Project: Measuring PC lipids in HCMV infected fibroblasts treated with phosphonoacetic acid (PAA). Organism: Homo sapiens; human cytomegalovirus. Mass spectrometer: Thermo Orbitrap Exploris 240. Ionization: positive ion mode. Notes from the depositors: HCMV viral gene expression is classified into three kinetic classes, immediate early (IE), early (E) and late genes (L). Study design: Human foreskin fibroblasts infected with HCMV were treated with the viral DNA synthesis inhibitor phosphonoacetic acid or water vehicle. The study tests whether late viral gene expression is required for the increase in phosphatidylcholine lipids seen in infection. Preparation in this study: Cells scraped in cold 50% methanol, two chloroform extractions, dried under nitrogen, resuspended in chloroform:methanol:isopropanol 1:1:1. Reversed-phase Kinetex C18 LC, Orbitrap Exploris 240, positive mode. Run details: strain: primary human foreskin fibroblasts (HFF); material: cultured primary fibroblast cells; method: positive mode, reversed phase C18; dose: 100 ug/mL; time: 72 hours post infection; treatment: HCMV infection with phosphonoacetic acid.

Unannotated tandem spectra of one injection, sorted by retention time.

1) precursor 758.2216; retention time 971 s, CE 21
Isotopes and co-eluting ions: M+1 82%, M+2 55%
# ++++ [>60%]
758.222
# ++ [5-25%]
149.045,221.084,239.096,281.051,299.062,341.019,355.070,359.029,415.036,429.088,503.108
# + [<5%]
91.052,128.859,131.048,160.879,225.043,320.691

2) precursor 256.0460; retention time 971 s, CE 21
# ++++ [>60%]
256.046
# +++ [25-60%]
194.009

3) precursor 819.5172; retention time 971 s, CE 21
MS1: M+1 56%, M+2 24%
# ++++ [>60%]
147.168,158.964,166.928,312.809,364.346,525.168,663.905,686.343

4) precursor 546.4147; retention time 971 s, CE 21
# ++++ [>60%]
156.138
# +++ [25-60%]
78.109,246.978,326.658
# ++ [5-25%]
93.924,118.103,236.836,361.819

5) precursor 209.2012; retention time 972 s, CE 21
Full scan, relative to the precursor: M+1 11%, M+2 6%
# ++++ [>60%]
209.201
# + [<5%]
149.023,167.034

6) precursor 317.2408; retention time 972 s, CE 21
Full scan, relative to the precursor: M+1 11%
# ++++ [>60%]
102.128
# ++ [5-25%]
53.971,61.071,101.080,267.955

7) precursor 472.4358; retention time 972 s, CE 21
# ++++ [>60%]
102.128
# +++ [25-60%]
193.140,318.366,393.157,403.768,433.973,438.669,469.487

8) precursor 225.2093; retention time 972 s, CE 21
# ++++ [>60%]
100.112,102.128
# +++ [25-60%]
88.112
# ++ [5-25%]
143.118

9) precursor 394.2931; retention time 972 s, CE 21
# ++++ [>60%]
150.027,209.117
# +++ [25-60%]
152.046,219.987,311.777,336.033

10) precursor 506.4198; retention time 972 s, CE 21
# ++++ [>60%]
54.422,54.674,74.921,119.879,180.527,251.453,354.795

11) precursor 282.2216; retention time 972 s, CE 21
# ++++ [>60%]
282.222
# ++ [5-25%]
282.171,282.242,282.279

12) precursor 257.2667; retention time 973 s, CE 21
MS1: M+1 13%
# ++++ [>60%]
257.267
# + [<5%]
165.067,195.013,196.006,205.785,208.777

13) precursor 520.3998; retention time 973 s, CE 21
# ++++ [>60%]
102.128,409.226
# +++ [25-60%]
77.029,126.037,133.086,340.770,448.186,473.828,483.912

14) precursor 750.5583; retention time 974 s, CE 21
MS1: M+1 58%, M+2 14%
# ++++ [>60%]
88.112,750.558
# + [<5%]
607.390,663.454

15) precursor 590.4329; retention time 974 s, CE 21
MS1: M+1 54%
# ++++ [>60%]
102.128
# +++ [25-60%]
590.428
# ++ [5-25%]
68.914,80.883,200.152,213.130,511.515

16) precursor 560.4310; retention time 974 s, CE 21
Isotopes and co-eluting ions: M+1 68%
# ++++ [>60%]
117.053,170.154
# +++ [25-60%]
139.154,147.068,152.866,553.097

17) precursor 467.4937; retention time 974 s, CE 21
# ++++ [>60%]
141.056,147.170,154.920,182.116,283.176,447.047

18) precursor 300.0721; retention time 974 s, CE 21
# ++++ [>60%]
194.009,300.072
# ++ [5-25%]
50.933,67.979,69.926,202.921,204.903,256.991,295.928

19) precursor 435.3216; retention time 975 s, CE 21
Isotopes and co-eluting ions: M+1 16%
# ++++ [>60%]
435.325
# +++ [25-60%]
53.971,69.963,109.100,143.128

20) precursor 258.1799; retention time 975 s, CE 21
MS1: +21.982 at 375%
# ++++ [>60%]
258.179
# ++ [5-25%]
196.005
# + [<5%]
174.821,245.271

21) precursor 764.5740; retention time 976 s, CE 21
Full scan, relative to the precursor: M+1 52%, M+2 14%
# ++++ [>60%]
102.128
# +++ [25-60%]
764.574
# + [<5%]
663.454

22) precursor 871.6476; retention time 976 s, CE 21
# ++++ [>60%]
209.201
# ++ [5-25%]
93.045,94.021,119.111,127.094,148.877,173.957,193.079,252.787,253.079,517.897,584.937

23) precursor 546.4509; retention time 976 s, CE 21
# ++++ [>60%]
156.138
# +++ [25-60%]
82.100,158.964,162.814,312.002,407.968,519.522

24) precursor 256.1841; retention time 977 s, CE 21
# ++++ [>60%]
256.184
# + [<5%]
125.107,194.009

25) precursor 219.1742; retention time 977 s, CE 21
# ++++ [>60%]
219.174
# + [<5%]
84.964,85.972,95.061,111.147,200.239

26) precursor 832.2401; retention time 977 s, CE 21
# ++++ [>60%]
832.238
# +++ [25-60%]
355.070
# ++ [5-25%]
132.907,132.913,163.935,170.190,206.170,221.085,281.052,344.751,359.029,415.035,429.090,611.946,641.717

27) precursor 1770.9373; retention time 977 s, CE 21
# ++++ [>60%]
152.752,240.105,261.241,474.263,498.680,563.868,801.986,1170.447,1228.242,1280.361,1292.804,1705.864

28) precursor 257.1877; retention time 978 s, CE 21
# ++++ [>60%]
257.188
# + [<5%]
195.013,196.005,243.287

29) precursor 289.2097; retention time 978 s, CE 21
# ++++ [>60%]
88.112
# ++ [5-25%]
58.788,67.222,69.479,71.278,101.242,109.989,156.021,170.260,183.572

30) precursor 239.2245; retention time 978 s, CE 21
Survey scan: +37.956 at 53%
# ++++ [>60%]
102.128
# ++ [5-25%]
89.060,178.054,206.058
